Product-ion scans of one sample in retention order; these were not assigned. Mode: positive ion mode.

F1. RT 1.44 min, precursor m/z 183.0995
strong (>30%): 183.1003 177.9801 160.9701 159.9716 155.1060 141.9588 113.9643
medium (5-30%): 165.0924 162.0298 149.0510 141.0596 140.9699 140.0486 139.1115 138.0583 131.9740 125.0629 123.0436

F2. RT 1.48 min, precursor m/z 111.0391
strong (>30%): 97.0287 88.0228 87.0018

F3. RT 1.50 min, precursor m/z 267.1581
strong (>30%): 267.1597 249.1410 207.0414 181.1197 131.0827
medium (5-30%): 255.9291 207.1158 195.1712 189.0981 177.1209 133.0864 116.9659

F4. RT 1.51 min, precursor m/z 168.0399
strong (>30%): 151.0934 141.0170 126.9596 125.0983 123.0457 109.0630 78.9476
medium (5-30%): 168.0386 144.9606

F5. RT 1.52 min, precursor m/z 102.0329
strong (>30%): 100.0300 97.0283 88.0235 84.9575
medium (5-30%): 93.9882 79.0165

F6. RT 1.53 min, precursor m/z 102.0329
strong (>30%): 100.0339 99.5316 90.5239 88.0229 75.5408
medium (5-30%): 97.1442 90.5701

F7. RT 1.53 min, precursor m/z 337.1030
strong (>30%): 337.1055 328.9768 321.3130 314.0213 306.9699 266.0970 237.9630 225.1113 223.0936 221.0435 133.0818 117.0927 113.0222 111.1155
medium (5-30%): 335.2442 311.9076 126.1233

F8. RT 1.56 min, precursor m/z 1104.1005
strong (>30%): 201.1118 184.1024 183.0997
medium (5-30%): 1055.4088 1039.9459 970.2084 961.6821 944.9869 891.8556 871.4325 841.9277 837.6876 714.5430 710.5843 708.1964 587.7431 512.3505 284.1712

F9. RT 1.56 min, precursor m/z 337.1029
strong (>30%): 337.1073 314.0213 311.0656 283.1834 270.0712 257.0307 234.9306 165.0882
medium (5-30%): 319.1359

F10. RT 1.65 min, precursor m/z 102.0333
strong (>30%): 97.0265 91.9889 88.0231 84.9576 79.0161
medium (5-30%): 88.9410

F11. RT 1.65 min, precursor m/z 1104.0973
strong (>30%): 704.3404 183.0985
medium (5-30%): 944.9738 915.8521 891.1263 878.4661 842.0784 812.7731 800.9318 777.4877 771.0820 702.0419 615.8021 492.9331 263.2318 184.1072 183.0621 181.0798

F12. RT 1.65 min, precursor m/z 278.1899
strong (>30%): 278.1919 207.0159 205.0954 191.0827 153.1293 105.0679
medium (5-30%): 262.0977 261.9111 261.7985 167.1098 109.1400 108.9220

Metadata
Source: Homo sapiens
Mass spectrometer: maXis
Clinical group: healthy
Extract: ethanol-water (1:1)
Material: skin swab
Method: C18 reverse phase, ESI positive, maXis
Study: Metabolites of psoriasis vs healthy skin Pilot study
Accession: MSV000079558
